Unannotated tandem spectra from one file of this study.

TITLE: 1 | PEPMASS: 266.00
mass/charge Intensity
-----------------------
67.000      191
91.000      323
133.000     170
216.000     999
